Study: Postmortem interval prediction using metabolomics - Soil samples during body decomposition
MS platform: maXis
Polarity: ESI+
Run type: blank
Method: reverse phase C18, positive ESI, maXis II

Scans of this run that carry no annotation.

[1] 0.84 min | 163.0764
strong (>30%): 105.0354 163.0789
medium (5-30%): 105.0575

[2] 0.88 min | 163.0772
strong (>30%): 105.0347
medium (5-30%): 105.9879 107.0755 128.0746

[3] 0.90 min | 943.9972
strong (>30%): 943.9897
medium (5-30%): 331.9790 433.9485 653.3041 684.3416 768.3525 888.1295 901.8705 901.9833
weak (<5%): 157.1195 248.8521 657.9427 663.0607 663.3679

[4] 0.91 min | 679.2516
strong (>30%): 337.1035 365.1341
medium (5-30%): 338.1055 339.1104 366.1398
weak (<5%): 105.0362 294.0724 336.9950 337.0467 360.8740 364.9951 365.0431 365.2020 366.0215 367.1260 392.1472 576.2717

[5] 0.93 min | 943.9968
strong (>30%): 943.9897
medium (5-30%): 453.0499 901.9813 903.0416
weak (<5%): 319.3792 350.9608 423.6971 477.0298 538.6248 662.5237 668.8979 677.9397 720.9033 747.9548 789.8130 902.9786 921.8620 941.3978

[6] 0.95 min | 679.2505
strong (>30%): 337.1048 365.1348
medium (5-30%): 338.1085 365.0692 366.1063 366.1389
weak (<5%): 160.9808 282.3057 303.8700 334.0660 337.0237 339.0911 339.1101 365.2064 366.0331 367.1472 378.1271 387.0158 415.0739

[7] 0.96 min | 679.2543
strong (>30%): 337.1050 365.1344
medium (5-30%): 338.1060 365.0535 366.1368
weak (<5%): 183.8343 197.0331 291.0100 337.1747 339.0961 340.0996 363.1861 364.0475 364.8995 365.9659 366.0609 367.1361 409.0184 557.0934

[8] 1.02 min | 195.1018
strong (>30%): 170.9639 195.0993
medium (5-30%): 95.0832

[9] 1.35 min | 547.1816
strong (>30%): 337.0936
medium (5-30%): 133.9688 221.1057 222.9725 231.0626 233.0771 233.2064 234.0624 273.1964 336.9861 337.0379 337.1600 338.1060 339.1072 357.2426 386.8019 391.0611 434.9942 491.0723
weak (<5%): 335.0288 338.1744 442.9330

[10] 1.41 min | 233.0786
strong (>30%): 233.0822
medium (5-30%): 178.1748 196.9932 228.9607
weak (<5%): 105.0291

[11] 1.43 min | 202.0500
strong (>30%): 202.0488
medium (5-30%): 85.1038

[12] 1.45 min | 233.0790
strong (>30%): 233.0790
weak (<5%): 193.0731

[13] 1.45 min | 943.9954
strong (>30%): 943.9991
medium (5-30%): 286.9773 318.9149 319.9162 337.0929 413.8949 941.9996
weak (<5%): 170.8839 225.0628 353.2727 392.0195 406.4232 484.8123 523.1619 607.2150 607.3278 663.3598 718.6488 789.9900 821.8818

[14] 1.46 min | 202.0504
strong (>30%): 202.0502
medium (5-30%): 192.8909

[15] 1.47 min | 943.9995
strong (>30%): 943.9998
medium (5-30%): 337.1005 361.9413 424.9785 449.9543 507.4561 565.9473 639.8384 677.9747 891.6251 901.9609
weak (<5%): 284.8387 545.9677 557.8381 623.7872 926.7238

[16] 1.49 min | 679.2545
strong (>30%): 337.1041 365.1349
medium (5-30%): 337.0351 338.1014 366.1364 367.1255
weak (<5%): 141.9602 297.0379 321.2057 336.9504 336.9828 337.6971 362.6598 365.0230 365.2072 366.6971 367.0266 368.7865 453.0493 661.2881

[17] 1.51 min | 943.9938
strong (>30%): 943.9977
medium (5-30%): 507.4985 508.7924 552.9702 678.5283 790.9858 866.8553 941.3317
weak (<5%): 365.1407 480.4759 497.0926 589.4810 657.9012 663.2598 714.8654 885.0640 902.0048 902.0538

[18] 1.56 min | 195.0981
strong (>30%): 195.1015
medium (5-30%): 128.9740 133.0969 160.9764

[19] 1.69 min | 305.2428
strong (>30%): 249.0410 259.0649 283.0457 287.2485 289.2557
medium (5-30%): 106.0871

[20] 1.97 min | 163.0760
strong (>30%): 163.0779
medium (5-30%): 105.0329

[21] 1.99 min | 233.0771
strong (>30%): 178.9838 214.9665 215.0101 215.0286 215.9707 217.1311

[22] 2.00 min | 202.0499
strong (>30%): 202.0519
medium (5-30%): 130.9816 178.0822

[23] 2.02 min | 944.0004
strong (>30%): 943.9949
medium (5-30%): 337.0945 397.9072 517.8117 566.1979 661.7671 663.1951 663.2985 664.3326 676.8624 752.9866 774.8097 813.1549 887.2533 901.9991
weak (<5%): 141.1581 787.3021

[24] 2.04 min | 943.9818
strong (>30%): 943.9861
medium (5-30%): 233.0817 241.0317 242.1017 321.2159 353.2093 424.4790 480.4637 480.5027 565.9509 573.0278 615.0121 941.0197
weak (<5%): 108.1100 163.8279 180.8676 368.9778 439.5333 620.1418 623.2538 627.7531 635.2252 663.3577 678.9951 769.7385 769.9684 789.9904 799.3781 917.4526 940.8364 941.8952

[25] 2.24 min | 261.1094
strong (>30%): 219.1493

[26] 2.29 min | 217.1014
strong (>30%): 105.0340 197.0115 204.0584
medium (5-30%): 180.0103 196.9635 202.8858 215.0060 215.0221

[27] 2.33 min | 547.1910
strong (>30%): 337.1030
medium (5-30%): 119.0027 149.0616 233.0800 336.9547 337.0252 338.1029 339.1111 526.9899
weak (<5%): 116.0499 175.9818 229.8493 238.9869 243.9279 247.2966 250.9072 252.9044 346.1826 365.1228 407.0435 411.4969 503.8786

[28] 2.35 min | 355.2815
strong (>30%): 355.2839
medium (5-30%): 105.0352 211.0571 234.0301 311.1741 347.2194 353.0959

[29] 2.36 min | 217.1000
strong (>30%): 89.0583 105.0333 106.0320 128.0568 159.1081 160.9921 178.9983 197.0143 215.0143
medium (5-30%): 189.0543

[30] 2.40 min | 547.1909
strong (>30%): 337.1060
medium (5-30%): 115.9635 229.9284 233.0735 235.0973 265.0569 301.1655 336.9781 338.1154 340.0379 391.0981 496.9297 503.9850
weak (<5%): 127.9158 233.0300 233.1019 243.1359 292.9196 336.3528 337.0343 339.8425 340.0692 355.1915 492.1663 509.2403 527.3384

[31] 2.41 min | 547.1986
strong (>30%): 337.1039
medium (5-30%): 115.9605 175.9935 205.0854 228.9093 233.0780 234.0848 319.0977 338.1125 344.1580 509.9733
weak (<5%): 111.8630 134.9692 235.0917 315.8292 334.7859 335.1956 336.9586 337.0157 338.2221 339.1086 340.1412 341.3174 351.0245 501.9181 507.2791 508.9980 525.9738 526.9940

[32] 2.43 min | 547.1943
strong (>30%): 337.1029
medium (5-30%): 233.0657 236.9542 336.9907 337.2049 338.1088 357.2199
weak (<5%): 249.9100 334.2251 338.0592 338.8565 357.3231 365.0459 470.6706 542.7462 544.3676

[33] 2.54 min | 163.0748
strong (>30%): 105.0334 163.0733

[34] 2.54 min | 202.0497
strong (>30%): 202.0469
medium (5-30%): 137.9640 197.0036
weak (<5%): 169.2115 199.0649

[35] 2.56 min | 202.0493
strong (>30%): 202.0471
medium (5-30%): 86.8652 87.0326 99.0397 156.0159 179.0803

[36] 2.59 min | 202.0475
strong (>30%): 202.0498
medium (5-30%): 154.9845 166.0956 172.9986 182.0433 183.1127
weak (<5%): 184.9655

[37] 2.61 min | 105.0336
strong (>30%): 105.0348
medium (5-30%): 105.0138 105.0707

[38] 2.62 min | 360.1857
strong (>30%): 163.0738
medium (5-30%): 105.0347 106.0347 164.0531 164.0759 165.0767 184.9950 247.9930 317.1490 339.2238 343.1565
weak (<5%): 112.1320 157.8815

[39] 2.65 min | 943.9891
strong (>30%): 279.1396 336.9298 336.9858 337.0959 338.1231 355.1060 366.1206 381.0903 435.1310 520.0659 545.9312 627.1756 663.2914 677.9703 727.2994 790.9401 902.0059 940.9612
medium (5-30%): 491.1138 527.9227 657.3458 663.6792 917.9067 942.1180

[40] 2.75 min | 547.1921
strong (>30%): 337.1023
medium (5-30%): 233.0859 338.1050 355.1639 397.0969
weak (<5%): 115.9468 189.0230 329.1105 330.9300 337.0240 337.1586 339.0838 339.2172 366.1558 411.9392 425.1877 432.8931 512.1870 540.2078
